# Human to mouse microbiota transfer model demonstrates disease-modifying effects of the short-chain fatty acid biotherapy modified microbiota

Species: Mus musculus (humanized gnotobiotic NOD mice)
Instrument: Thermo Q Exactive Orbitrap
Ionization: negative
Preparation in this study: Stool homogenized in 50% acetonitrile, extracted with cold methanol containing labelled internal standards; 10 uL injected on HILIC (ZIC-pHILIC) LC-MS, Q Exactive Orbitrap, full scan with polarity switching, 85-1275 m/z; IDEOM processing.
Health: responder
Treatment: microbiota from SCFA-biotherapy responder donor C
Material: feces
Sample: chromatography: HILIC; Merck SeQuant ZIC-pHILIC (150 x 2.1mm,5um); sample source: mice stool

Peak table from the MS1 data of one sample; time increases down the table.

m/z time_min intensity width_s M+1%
249.005 12.58 1.2e6 16 -
266.078 12.58 1.2e6 38 -
144.957 12.58 5.0e5 15 -
122.975 12.58 3.8e5 52 -
227.046 12.60 5.0e5 9 -
203.997 12.60 4.4e5 17 -
145.983 12.60 3.9e5 90 -
350.109 12.60 3.2e5 31 -
132.030 12.60 2.7e5 10 -
300.120 12.61 1.3e6 40 -
158.082 12.61 1.2e6 33 -
289.140 12.61 7.3e5 44 -
273.109 12.61 7.3e5 88 -
679.357 12.61 3.7e5 15 -
387.081 12.61 2.8e5 13 -
114.068 12.61 2.6e5 12 -
155.002 12.63 1.5e6 13 -
403.120 12.63 9.9e5 24 30
201.077 12.63 8.4e5 50 19
276.073 12.63 5.2e5 16 -
114.064 12.63 3.8e5 5 -
160.040 12.63 3.0e5 22 -
206.996 12.63 2.6e5 13 -
587.185 12.63 2.6e5 13 -
130.051 12.63 2.5e5 28 -
227.067 12.64 4.8e5 9 -
208.070 12.64 4.6e5 11 -
132.535 12.64 3.4e5 25 -
371.156 12.64 2.8e5 14 -
339.072 12.64 2.6e5 19 -
233.066 12.66 1.0e6 29 -
163.061 12.66 1.0e6 26 -
190.072 12.66 6.4e5 37 -
182.013 12.66 5.7e5 14 -
292.104 12.66 5.6e5 33 -
298.105 12.66 4.8e5 15 -
370.125 12.66 4.5e5 23 -
281.088 12.66 4.4e5 54 -
198.039 12.66 3.9e5 16 -
253.071 12.66 3.4e5 62 -
244.021 12.66 3.1e5 25 -
294.991 12.66 2.7e5 23 -
275.023 12.66 2.7e5 24 -
321.082 12.68 9.1e5 21 -
352.043 12.68 6.6e5 16 -
278.045 12.68 6.3e5 13 -
304.122 12.68 3.0e5 33 -
238.031 12.68 3.0e5 10 -
321.028 12.68 2.9e5 14 -
271.130 12.69 2.5e6 16 12
297.120 12.69 1.2e6 19 -
287.052 12.69 1.1e6 15 27
268.082 12.69 9.0e5 38 -
120.070 12.69 8.1e5 13 -
382.142 12.69 7.3e5 20 35
213.088 12.69 4.1e5 22 -
347.110 12.69 3.1e5 36 -
234.097 12.69 2.7e5 36 -
368.097 12.69 2.6e5 24 -
168.078 12.71 2.0e6 15 -
325.101 12.71 4.1e5 20 -
218.103 12.71 4.0e5 37 -
331.162 12.71 3.2e5 22 -
115.053 12.71 3.0e5 16 -
343.065 12.71 2.7e5 8 -
324.070 12.71 2.6e5 10 -
245.043 12.72 2.9e6 20 8
203.067 12.72 2.2e6 20 -
94.980 12.72 2.0e6 34 -
213.039 12.72 5.4e5 31 -
252.088 12.72 5.4e5 26 -
287.125 12.72 5.1e5 28 -
293.112 12.72 4.6e5 16 -
385.160 12.72 4.2e5 29 -
399.077 12.72 3.7e5 24 -
289.092 12.72 3.4e5 64 -
307.096 12.72 2.9e5 5 -
268.047 12.72 2.8e5 22 -
206.950 12.74 1.6e6 87 -
318.082 12.74 9.1e5 20 -
117.019 12.74 4.0e5 31 -
176.093 12.74 3.2e5 17 -
321.065 12.74 3.2e5 15 -
308.077 12.74 2.8e5 30 -
255.098 12.74 2.7e5 14 -
199.061 12.74 2.6e5 54 -
196.072 12.75 1.7e6 21 13
199.028 12.75 1.6e6 17 -
178.072 12.75 1.5e6 17 -
343.102 12.75 5.8e5 25 -
286.188 12.75 5.1e5 15 -
267.025 12.75 4.2e5 15 -
156.078 12.75 3.5e5 15 -
156.066 12.75 3.2e5 31 -
355.150 12.75 2.8e5 24 -
283.093 12.77 6.1e5 24 -
335.147 12.77 3.2e5 13 -
122.025 12.78 1.2e6 16 -
299.088 12.78 1.2e6 17 19
173.065 12.78 1.1e6 30 -
152.083 12.78 8.4e5 19 -
797.155 12.78 7.0e5 22 -
373.125 12.78 5.3e5 22 -
304.066 12.78 4.7e5 15 -
225.049 12.78 4.3e5 18 -
300.007 12.78 3.2e5 24 -
311.076 12.78 2.9e5 24 -
403.087 12.78 2.8e5 16 -
252.109 12.78 2.8e5 29 -
433.039 12.78 2.8e5 13 -
302.088 12.80 2.8e6 23 -
207.051 12.80 2.7e6 24 8
398.074 12.80 2.1e6 23 38
228.931 12.80 2.1e6 87 -
192.059 12.80 5.3e5 17 -
301.127 12.80 3.0e5 46 -
144.030 12.80 2.9e5 44 -
119.540 12.80 2.5e5 12 -
194.043 12.81 2.8e6 27 -
218.054 12.81 5.5e5 17 -
169.017 12.81 4.8e5 15 -
193.050 12.81 2.9e5 34 -
258.182 12.83 4.9e5 16 -
118.051 12.83 4.9e5 16 -
449.129 12.83 4.0e5 22 -
250.129 12.83 3.1e5 12 -
221.012 12.83 2.9e5 17 -
110.025 12.84 4.7e5 30 -
219.098 12.84 4.6e5 26 -
129.056 12.84 2.7e5 18 -
170.057 12.84 2.5e5 17 -
129.019 12.86 1.2e6 40 -
234.035 12.86 7.9e5 27 -
325.078 12.86 5.1e5 14 -
124.007 12.86 4.1e5 11 -
246.061 12.87 7.8e5 22 -
328.102 12.87 3.4e5 33 -
559.186 12.87 2.7e5 22 -
284.075 12.89 1.3e6 46 18
154.014 12.89 1.3e6 26 -
303.091 12.89 3.7e5 18 -
126.905 12.89 3.3e5 21 -
224.067 12.89 3.3e5 18 -
244.082 12.90 1.1e6 57 -
162.077 12.90 1.1e6 15 -
294.903 12.90 6.1e5 74 -
798.157 12.90 3.8e5 26 -
281.066 12.92 1.1e6 35 -
348.081 12.92 1.0e6 15 -
288.122 12.92 9.3e5 37 -
307.096 12.92 6.0e5 19 -
197.068 12.92 4.6e5 16 -
357.076 12.92 4.5e5 22 -
319.115 12.93 9.5e5 22 -
231.098 12.93 6.0e5 22 -
159.030 12.93 4.2e5 60 -
255.062 12.93 3.4e5 15 -
252.050 12.93 3.2e5 28 -
306.058 12.93 3.2e5 30 -
506.209 12.93 3.0e5 33 -
284.044 12.95 1.7e6 19 -
148.077 12.95 5.5e5 17 -
268.068 12.95 5.1e5 16 -
183.027 12.95 3.7e5 14 -
313.056 12.95 2.6e5 24 -
94.980 12.96 2.0e6 10 -
158.118 12.96 1.5e6 13 -
304.103 12.96 9.1e5 17 18
113.035 12.96 7.7e5 34 -
99.045 12.96 4.2e5 15 -
222.098 12.96 4.1e5 14 -
179.042 12.96 3.9e5 7 -
266.034 12.96 2.6e5 19 -
220.119 12.98 2.0e6 14 15
197.045 12.98 1.8e6 23 13
167.021 12.98 1.2e6 15 -
327.131 12.98 4.4e5 25 -
152.996 12.99 2.1e6 15 -
343.031 12.99 1.5e6 15 -
300.072 12.99 5.6e5 42 -
186.088 12.99 3.7e5 22 -
169.011 12.99 3.1e5 20 -
203.092 12.99 3.0e5 64 -
330.131 12.99 3.0e5 51 -
739.494 12.99 2.5e5 25 -
181.070 13.01 1.5e6 17 -
206.103 13.01 8.4e5 14 -
359.089 13.01 7.8e5 11 26
185.012 13.01 7.4e5 14 -
151.040 13.01 2.8e5 18 -
379.123 13.01 2.6e5 8 -
202.048 13.02 2.8e6 15 -
132.066 13.02 4.9e5 9 -
280.104 13.02 3.3e5 29 -
401.166 13.02 3.3e5 9 -
212.076 13.02 3.1e5 15 -
362.183 13.04 2.2e6 17 21
267.072 13.04 1.7e6 26 -
405.070 13.04 1.2e6 126 -
144.103 13.04 8.2e5 14 -
384.164 13.04 4.2e5 12 -
365.013 13.04 3.6e5 12 -
331.117 13.04 3.2e5 46 -
213.077 13.04 3.0e5 50 -
269.078 13.04 2.9e5 40 -
282.109 13.05 1.7e6 25 -
140.978 13.05 1.5e6 110 -
242.041 13.05 8.8e5 15 -
429.148 13.05 3.9e5 21 -
409.208 13.05 2.9e5 40 -
195.087 13.05 2.8e5 19 -
280.091 13.05 2.7e5 16 -
308.012 13.07 4.1e5 15 -
328.133 13.07 4.1e5 14 -
427.146 13.07 3.9e5 18 -
713.472 13.07 3.9e5 93 -
539.103 13.07 3.7e5 34 -
347.097 13.07 3.4e5 16 -
220.061 13.07 2.9e5 17 -
322.052 13.08 1.3e6 15 17
258.108 13.08 1.2e6 19 -
190.094 13.08 1.0e6 16 -
204.051 13.08 1.0e6 21 -
165.055 13.08 4.1e5 10 -
334.896 13.08 3.3e5 47 -
203.053 13.08 2.6e5 12 -
211.028 13.08 2.6e5 18 -
214.072 13.10 1.6e6 48 -
296.087 13.10 1.1e6 21 -
213.007 13.10 5.2e5 13 -
181.061 13.10 4.5e5 22 -
187.022 13.10 3.5e5 15 -
179.072 13.11 2.6e5 4 -
94.980 13.13 2.0e6 15 -
201.039 13.13 1.6e6 24 -
242.067 13.13 1.4e6 55 -
159.066 13.13 3.5e5 49 -
234.098 13.13 3.2e5 23 -
215.023 13.13 3.1e5 15 -
450.124 13.13 2.9e5 25 -
291.091 13.14 6.3e5 23 -
340.114 13.14 4.1e5 36 -
279.072 13.14 3.8e5 25 -
318.067 13.14 3.4e5 23 -
87.009 13.14 3.0e5 20 -
334.077 13.16 2.1e6 48 -
202.072 13.16 1.9e6 49 10
295.103 13.16 1.4e6 31 -
182.997 13.16 1.3e6 19 -
245.114 13.16 7.6e5 58 -
164.039 13.16 6.0e5 17 -
317.084 13.16 2.6e5 27 -
428.142 13.17 1.0e6 24 -
293.045 13.17 6.5e5 15 -
256.059 13.17 4.3e5 18 -
412.060 13.17 2.9e5 17 -
400.146 13.17 2.8e5 14 -
180.981 13.19 2.2e6 15 -
228.099 13.19 5.9e5 15 -
356.059 13.19 5.0e5 22 -
253.082 13.19 3.6e5 18 -
403.103 13.19 2.7e5 16 -
487.305 13.20 1.3e6 140 -
195.992 13.20 4.4e5 24 -
325.100 13.20 2.8e5 23 -
355.162 13.20 2.7e5 9 -
406.074 13.20 2.6e5 45 -
411.057 13.22 1.8e6 17 -
229.083 13.22 1.1e6 102 -
234.062 13.22 7.6e5 24 -
383.571 13.22 5.1e5 21 -
433.039 13.22 4.2e5 14 -
314.101 13.22 4.0e5 19 -
311.099 13.22 3.6e5 29 -
397.161 13.22 2.9e5 21 -
255.043 13.23 3.0e5 8 -
186.077 13.23 2.8e5 31 -
268.105 13.23 2.7e5 30 -
268.013 13.25 2.6e5 35 -
303.120 13.27 1.8e6 90 -
193.071 13.27 6.9e5 51 -
244.046 13.27 5.5e5 16 -
221.012 13.27 4.1e5 16 -
634.106 13.27 2.9e5 10 -
256.094 13.28 8.1e5 26 -
202.035 13.28 4.7e5 35 -
207.066 13.28 3.7e5 23 -
287.089 13.28 3.0e5 22 -
415.172 13.28 2.5e5 22 -
383.069 13.30 1.1e6 23 -
156.943 13.30 9.8e5 129 -
196.060 13.30 7.1e5 22 -
222.915 13.30 3.9e5 62 -
313.140 13.31 2.7e6 17 15
339.094 13.31 6.6e5 32 -
327.117 13.31 5.5e5 23 -
87.009 13.31 4.1e5 10 -
767.144 13.31 3.8e5 23 -
327.070 13.31 2.7e5 41 -
174.077 13.33 2.2e6 21 9
189.077 13.33 4.7e5 48 -
335.122 13.33 4.2e5 15 -
224.043 13.33 2.9e5 16 -
125.024 13.34 4.2e5 34 -
115.004 13.34 4.2e5 22 -
140.965 13.34 3.5e5 76 -
173.093 13.36 5.6e5 20 -
137.986 13.36 4.0e5 13 -
247.082 13.39 2.8e6 26 -
368.044 13.39 5.9e5 25 -
260.125 13.39 3.7e5 16 -
330.080 13.40 9.6e5 22 23
365.134 13.40 3.5e5 32 -
257.114 13.42 2.7e6 45 -
207.030 13.42 1.8e6 16 11
192.087 13.42 3.4e5 24 -
279.096 13.43 4.3e5 44 -
224.093 13.43 3.6e5 17 -
248.086 13.43 2.9e5 18 -
224.056 13.45 2.9e6 54 -
364.049 13.45 1.5e6 23 19
94.980 13.46 1.9e6 7 -
194.082 13.46 9.7e5 15 12
260.054 13.46 4.4e5 14 -
325.115 13.46 2.7e5 40 -
235.046 13.48 4.3e5 26 -
397.245 13.48 2.8e5 9 -
321.168 13.49 2.9e5 22 -
271.130 13.51 9.1e5 19 -
306.106 13.51 6.9e5 15 -
236.056 13.51 4.4e5 29 -
226.083 13.52 1.3e6 18 -
418.146 13.52 1.2e6 35 -
355.149 13.52 6.4e5 18 -
94.029 13.52 5.8e5 34 -
345.142 13.52 3.3e5 23 -
368.181 13.52 3.2e5 17 -
187.061 13.54 8.9e5 37 -
241.130 13.54 4.2e5 17 -
248.065 13.54 3.2e5 14 -
395.229 13.54 3.0e5 20 -
226.072 13.55 1.1e6 43 -
276.128 13.55 7.3e5 20 -
195.008 13.55 6.8e5 14 -
359.158 13.55 5.2e5 12 -
405.151 13.55 3.9e5 21 -
190.018 13.55 2.8e5 20 -
163.025 13.55 2.8e5 26 -
242.034 13.55 2.6e5 13 -
273.146 13.57 7.2e5 17 -
362.183 13.57 5.8e5 17 -
271.082 13.57 4.7e5 47 -
217.017 13.57 4.6e5 23 -
267.051 13.57 3.7e5 33 -
361.173 13.57 2.6e5 12 -
302.135 13.59 1.6e6 19 -
220.082 13.59 7.9e5 31 -
297.107 13.59 5.7e5 24 -
362.132 13.59 5.1e5 16 -
351.039 13.59 3.9e5 16 -
224.020 13.60 3.5e5 29 -
185.012 13.60 3.3e5 26 -
413.129 13.60 3.2e5 50 -
326.087 13.60 2.7e5 45 -
375.140 13.62 2.6e5 27 -
415.175 13.62 2.5e5 8 -
363.166 13.63 9.3e5 16 23
303.138 13.63 2.6e5 20 -
301.104 13.65 2.6e6 28 14
94.980 13.65 2.2e6 13 -
507.245 13.65 2.8e5 19 -
228.036 13.66 1.8e6 20 -
174.040 13.66 7.0e5 17 -
167.065 13.68 1.4e6 19 -
294.008 13.68 6.2e5 19 -
227.056 13.68 5.4e5 37 -
209.045 13.68 5.4e5 35 -
245.093 13.68 3.8e5 19 -
264.109 13.68 3.0e5 63 -
212.056 13.69 1.9e6 33 11
154.018 13.69 4.6e5 20 -
130.051 13.69 4.4e5 19 -
123.069 13.69 3.3e5 17 -
459.172 13.69 3.3e5 30 -
360.051 13.69 3.2e5 22 -
212.067 13.69 3.0e5 22 -
355.113 13.71 1.0e6 12 -
238.083 13.71 8.3e5 27 -
250.045 13.71 7.6e5 20 -
358.055 13.71 7.5e5 22 -
333.131 13.71 5.2e5 16 -
219.087 13.71 4.6e5 32 -
107.049 13.71 4.1e5 17 -
377.094 13.71 3.9e5 8 -
289.105 13.71 2.9e5 16 -
250.082 13.71 2.8e5 27 -
264.073 13.71 2.5e5 29 -
160.061 13.72 6.7e5 41 -
409.134 13.72 4.8e5 25 -
148.061 13.72 4.2e5 21 -
